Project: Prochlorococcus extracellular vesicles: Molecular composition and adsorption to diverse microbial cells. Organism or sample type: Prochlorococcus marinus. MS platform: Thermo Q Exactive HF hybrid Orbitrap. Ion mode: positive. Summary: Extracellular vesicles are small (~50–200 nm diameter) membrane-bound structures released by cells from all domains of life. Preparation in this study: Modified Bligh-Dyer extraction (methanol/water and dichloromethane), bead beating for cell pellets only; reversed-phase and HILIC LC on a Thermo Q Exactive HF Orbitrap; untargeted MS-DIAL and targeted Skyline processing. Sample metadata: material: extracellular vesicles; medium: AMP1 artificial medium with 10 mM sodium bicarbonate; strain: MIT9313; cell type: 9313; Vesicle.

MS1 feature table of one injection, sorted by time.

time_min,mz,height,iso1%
7.82,137.071,5.6e4,-
7.82,182.078,5.6e4,-
7.84,124.087,5.1e5,-
7.84,87.094,2.2e5,-
7.84,130.061,6.1e4,-
7.84,259.255,3.7e4,-
7.86,146.093,5.8e4,-
7.86,111.075,4.8e4,-
7.86,82.014,4.7e4,-
7.87,354.051,1.1e5,-
7.89,143.114,9.0e4,-
7.90,91.030,4.1e4,-
7.92,270.279,1.1e5,-
7.92,296.046,4.8e4,-
7.92,220.119,3.9e4,-
7.93,192.062,1.1e5,-
7.93,130.097,8.1e4,-
7.93,201.039,8.0e4,-
7.95,242.223,4.9e5,-
7.95,449.147,3.2e5,12
7.95,367.094,1.3e5,-
7.95,199.072,4.0e4,-
7.97,531.201,2.5e5,-
7.97,224.128,2.4e5,-
7.97,292.035,1.8e5,-
7.97,235.143,8.0e4,-
7.97,177.965,7.0e4,-
7.97,349.994,6.7e4,-
7.98,276.196,1.3e5,-
7.98,273.148,1.3e5,-
7.98,140.682,9.2e4,-
7.98,93.022,4.0e4,-
8.00,141.547,8.4e4,-
8.00,319.194,7.7e4,-
8.01,294.032,7.5e4,-
8.01,243.226,5.9e4,-
8.01,105.066,5.4e4,-
8.01,179.962,5.0e4,-
8.01,252.144,4.0e4,-
8.03,351.991,4.6e4,-
8.03,204.124,4.1e4,-
8.03,141.202,4.0e4,-
8.05,328.000,4.4e4,-
8.06,167.079,4.5e4,-
8.06,206.025,4.0e4,-
8.08,186.124,1.7e5,-
8.08,161.033,8.4e4,-
8.08,236.128,5.3e4,-
8.09,317.196,2.0e5,-
8.09,215.897,5.9e4,-
8.09,166.108,4.1e4,-
8.09,279.895,3.9e4,-
8.09,277.897,3.7e4,-
8.11,96.056,1.4e5,-
8.11,231.116,1.1e5,-
8.11,112.062,7.3e4,-
8.11,144.081,5.5e4,-
8.11,120.056,5.0e4,-
8.11,292.023,4.8e4,-
8.11,86.097,4.6e4,-
8.11,216.086,4.2e4,-
8.13,119.082,5.4e5,-
8.13,148.097,3.3e5,-
8.13,354.036,9.3e4,-
8.13,158.093,9.2e4,-
8.13,214.943,5.5e4,-
8.13,128.119,4.5e4,-
8.13,115.051,4.4e4,-
8.14,217.894,6.7e4,-
8.14,106.066,4.1e4,-
8.16,80.949,3.7e5,-
8.16,82.946,1.5e5,-
8.16,121.975,1.1e5,-
8.16,96.922,9.4e4,-
8.16,198.862,7.1e4,-
8.16,196.865,6.0e4,-
8.16,98.097,4.4e4,-
8.16,158.118,4.3e4,-
8.17,203.043,5.4e4,-
8.17,275.853,4.6e4,-
8.19,154.086,5.1e4,-
8.19,191.104,4.7e4,-
8.19,223.033,4.4e4,-
8.19,130.065,4.1e4,-
8.20,85.040,2.0e5,-
8.20,191.089,1.4e5,-
8.22,208.116,1.5e5,-
8.22,221.128,1.4e5,-
8.22,352.201,8.5e4,-
8.22,183.975,8.3e4,-
8.22,199.119,4.5e4,-
8.22,175.108,3.9e4,-
8.24,383.218,5.5e4,-
8.25,588.457,6.2e4,-
8.25,160.108,5.4e4,-
8.25,216.940,4.0e4,-
8.25,136.112,3.8e4,-
8.27,203.007,1.4e5,-
8.27,142.948,1.2e5,-
8.27,260.965,5.3e4,-
8.27,140.057,5.2e4,-
8.27,180.138,3.8e4,-
8.28,133.076,4.3e4,-
8.28,179.064,4.0e4,-
8.30,536.166,3.3e5,47
8.30,611.185,4.6e4,-
8.30,191.111,3.9e4,-
8.32,91.030,4.7e4,-
8.33,239.139,4.5e5,-
8.33,164.930,1.1e5,-
8.33,223.192,9.4e4,-
8.35,84.056,7.8e4,-
8.35,195.088,5.9e4,-
8.35,226.108,3.9e4,-
8.35,116.144,3.8e4,-
8.36,131.090,3.9e4,-
8.38,202.960,3.8e4,-
8.39,123.075,5.7e4,-
8.39,136.022,3.9e4,-
8.41,223.116,4.7e5,-
8.41,391.285,5.8e4,-
8.43,182.190,7.1e4,-
8.43,270.148,6.6e4,-
8.43,187.127,4.2e4,-
8.44,162.112,7.1e4,-
8.44,141.547,4.5e4,-
8.44,121.076,4.1e4,-
8.44,107.050,4.1e4,-
8.46,300.202,4.3e4,-
8.46,761.086,4.1e4,-
8.49,452.395,4.0e4,-
8.49,224.036,3.7e4,-
8.52,343.006,1.0e5,-
8.52,185.031,4.2e4,-
8.54,311.068,5.2e4,-
8.57,341.009,6.5e4,-
8.60,84.064,2.4e5,-
8.61,714.029,9.6e4,-
8.61,213.233,6.5e4,-
8.61,759.090,6.1e4,-
8.61,115.060,5.0e4,-
8.61,152.057,3.8e4,-
8.63,724.013,5.8e4,-
8.63,84.058,5.4e4,-
8.65,244.033,8.6e4,-
8.66,178.098,4.8e4,-
8.68,205.108,4.2e4,-
8.69,158.154,4.7e5,-
8.69,214.099,2.2e5,-
8.69,306.030,6.3e4,-
8.71,183.996,4.1e4,-
8.72,93.022,4.7e4,-
8.74,183.143,8.4e4,-
8.76,206.154,4.1e4,-
8.77,224.033,4.3e4,-
8.77,128.071,3.7e4,-
8.79,733.996,3.9e4,-
8.80,718.022,2.5e5,-
8.80,159.157,5.5e4,-
8.82,115.059,5.2e4,-
8.83,314.779,3.9e4,-
8.85,94.046,5.4e5,-
8.85,85.077,4.8e5,-
8.85,101.071,3.8e5,-
8.87,716.025,1.9e5,-
8.87,755.096,6.4e4,-
8.88,124.076,3.7e4,-
8.90,94.546,7.0e4,-
8.90,712.568,5.1e4,-
8.91,194.085,3.8e5,-
8.91,140.107,4.0e4,-
8.91,115.095,3.9e4,-
8.93,158.093,3.8e4,-
8.93,339.345,3.7e4,-
8.96,101.071,4.4e5,-
8.96,119.082,1.8e5,-
8.96,199.181,5.4e4,-
8.98,722.016,1.2e5,-
8.98,761.087,4.0e4,-
8.99,182.092,4.2e4,-
9.01,113.046,4.5e4,-
9.01,212.165,4.2e4,-
9.01,168.077,3.9e4,-
9.02,555.555,4.1e4,-
9.04,85.077,5.3e5,-
9.04,101.071,4.2e5,-
9.04,150.066,3.8e4,-
9.06,119.090,2.9e5,-
9.07,124.087,4.5e5,8
9.07,102.034,6.1e4,-
9.07,224.036,4.7e4,-
9.07,196.865,3.7e4,-
9.10,89.071,6.2e4,-
9.13,180.138,4.0e4,-
9.15,128.107,4.1e4,-
9.15,115.051,3.9e4,-
9.15,189.113,3.8e4,-
9.16,127.050,1.3e5,-
9.16,260.060,5.0e4,-
9.18,720.019,2.0e5,-
9.18,228.207,8.0e4,-
9.18,115.060,4.8e4,-
9.21,224.034,5.5e4,-
9.23,502.016,3.8e4,-
9.24,211.180,9.4e4,-
9.24,347.000,4.1e4,-
9.26,185.031,4.3e4,-
9.26,182.092,3.8e4,-
9.27,241.034,4.5e4,-
9.29,345.003,9.8e4,-
9.31,192.138,1.4e5,-
9.32,344.228,3.8e4,-
9.34,139.050,7.0e4,-
9.34,125.090,3.7e4,-
9.35,85.077,4.2e5,-
9.35,101.071,4.0e5,-
9.37,181.999,4.0e4,-
9.42,88.076,2.7e5,-
9.42,310.550,5.9e4,-
9.42,504.013,3.9e4,-
9.43,121.053,5.5e4,-
9.46,739.568,5.1e4,-
9.46,475.552,4.5e4,-
9.46,212.020,4.4e4,-
9.48,470.559,6.3e4,-
9.48,579.560,6.0e4,-
9.48,738.571,4.0e4,-
9.51,124.087,3.7e5,-
9.51,757.093,7.7e4,-
9.51,875.570,6.6e4,-
9.51,107.061,4.6e4,-
9.51,607.559,3.9e4,-
9.54,716.562,6.9e4,-
9.54,224.031,5.5e4,-
9.56,101.071,4.7e5,-
9.56,85.077,4.7e5,-
9.56,96.922,4.6e4,-
9.56,194.070,4.1e4,-
9.57,160.076,1.1e5,-
9.57,454.042,4.4e4,-
9.59,142.119,6.1e4,-
9.59,123.079,3.8e4,-
9.60,580.559,7.0e4,-
9.60,171.186,5.2e4,-
9.60,602.067,4.6e4,-
9.60,132.081,3.7e4,-
9.62,91.055,2.2e5,-
9.62,528.554,4.7e4,-
9.62,224.035,4.4e4,-
9.62,165.077,3.9e4,-
9.63,141.006,1.3e5,-
9.63,212.020,3.7e4,-
9.65,114.559,3.8e5,-
9.65,606.561,4.5e4,-
9.65,146.118,4.3e4,-
9.65,126.078,4.3e4,-
9.65,880.064,3.8e4,-
9.68,94.546,1.2e5,-
9.70,740.566,5.3e4,-
9.71,292.888,4.3e4,-
9.71,111.039,3.8e4,-
9.73,556.554,4.7e4,-
9.74,391.284,4.2e4,-
9.76,761.024,4.3e4,-
9.78,119.082,8.8e4,-
9.78,115.061,6.1e4,-
9.79,101.071,2.8e5,-
9.79,224.034,5.2e4,-
9.81,313.545,1.1e5,-
9.81,422.547,7.3e4,-
9.81,158.173,5.7e4,-
9.81,210.197,4.9e4,-
9.81,89.071,4.3e4,-
9.81,611.185,4.2e4,-
9.82,190.107,3.3e5,6
9.82,715.565,1.2e5,-
9.84,97.076,5.2e5,-
9.84,610.056,1.1e5,-
9.84,581.557,5.5e4,-
9.86,157.170,4.7e5,-
9.89,579.560,7.6e4,-
9.89,213.094,5.7e4,-
9.89,178.041,3.8e4,-
9.90,723.052,3.9e5,-
9.90,720.056,3.4e5,-
9.90,310.550,1.1e5,-
9.90,469.560,5.3e4,-
9.90,199.008,3.8e4,-
9.92,599.022,4.1e4,-
9.93,525.558,9.9e4,-
9.93,742.564,4.3e4,-
9.93,601.018,4.1e4,-
9.95,110.072,3.9e5,-
9.95,309.551,3.7e4,-
9.98,366.549,2.1e5,-
9.98,312.547,1.6e5,-
9.98,725.049,8.2e4,-
9.98,716.561,8.0e4,-
9.98,820.068,4.4e4,-
9.98,105.091,4.1e4,-
10.00,88.113,2.5e5,-
10.00,551.561,1.4e5,-
10.00,474.552,8.2e4,-
10.00,524.560,8.1e4,-
10.00,286.044,5.8e4,-
10.00,880.064,5.0e4,-
10.00,608.557,4.3e4,-
10.00,668.051,3.9e4,-
10.00,191.104,3.8e4,-
10.01,659.064,6.0e4,-
10.03,713.566,1.9e5,-
10.03,496.061,3.9e4,-
10.04,418.553,3.8e5,-
10.04,419.552,3.8e5,-
10.04,94.546,1.1e5,-
10.04,363.553,1.0e5,-
10.06,871.078,4.0e5,-
10.06,447.051,3.9e5,-
10.06,88.113,2.5e5,-
10.06,557.053,2.3e5,-
10.06,498.057,1.4e5,-
10.06,471.557,1.3e5,-
10.06,180.138,9.3e4,-
10.06,88.064,6.6e4,-
10.06,396.045,5.5e4,-
10.06,523.561,5.0e4,-
10.06,421.049,4.0e4,-
10.06,239.149,3.7e4,-
10.08,473.554,1.3e5,-
10.08,582.557,3.9e4,-
10.09,114.559,4.8e5,-
10.09,558.051,1.4e5,-
10.09,502.051,1.2e5,-
10.09,367.547,1.1e5,-
10.09,390.054,9.5e4,-
10.09,447.551,4.1e4,-
10.11,143.154,2.1e5,-
10.11,825.063,9.4e4,-
10.11,555.555,9.3e4,-
10.11,739.568,6.3e4,-
10.11,613.052,5.8e4,-
10.11,130.065,4.3e4,-
10.11,288.041,4.2e4,-
10.11,103.051,4.0e4,-
10.11,611.185,3.9e4,-
10.12,821.071,2.6e5,-
10.12,94.546,1.5e5,-
10.12,879.065,8.5e4,-
10.12,550.562,6.9e4,-
10.12,871.576,6.7e4,-
10.12,868.081,4.9e4,-
10.12,113.046,4.5e4,-
10.12,172.007,3.8e4,-
10.14,606.062,4.7e5,-
10.14,611.054,1.9e5,-
10.14,421.549,1.5e5,-
10.14,654.072,1.3e5,-
10.14,711.569,1.2e5,-
10.14,176.071,1.1e5,-
10.14,763.024,4.8e4,-
10.14,415.558,4.6e4,-
10.14,504.049,4.5e4,-
10.15,289.041,3.0e5,-
10.15,876.568,8.1e4,-
10.15,399.042,6.1e4,-
10.15,180.038,4.6e4,-
10.15,604.564,3.8e4,-
10.17,553.558,1.9e5,-
10.19,609.057,4.7e5,-
10.19,823.068,1.8e5,-
10.19,311.548,1.7e5,-
10.19,472.555,1.6e5,-
10.19,500.054,1.5e5,-
10.19,416.556,1.5e5,-
10.19,208.133,1.3e5,-
10.19,873.574,1.2e5,-
10.19,815.078,1.0e5,-
10.19,578.562,9.3e4,-
10.19,577.563,8.5e4,-
10.19,738.569,5.7e4,-
10.19,717.561,5.5e4,-
10.19,451.045,5.3e4,-
10.20,339.048,3.6e5,-
10.20,397.044,2.6e5,-
10.20,870.080,2.5e5,-
10.20,549.064,2.3e5,-
10.20,552.559,1.5e5,-
10.20,554.557,1.5e5,-
10.20,443.057,1.4e5,-
10.20,234.041,1.1e5,-
10.20,722.052,1.0e5,-
10.20,422.547,7.9e4,-
10.20,579.561,7.6e4,-
10.20,663.059,6.0e4,-
10.20,607.560,5.4e4,-
10.20,602.016,5.1e4,-
10.20,762.025,4.8e4,-
10.20,741.565,4.8e4,-
10.20,153.984,4.3e4,-
10.22,452.045,2.3e5,-
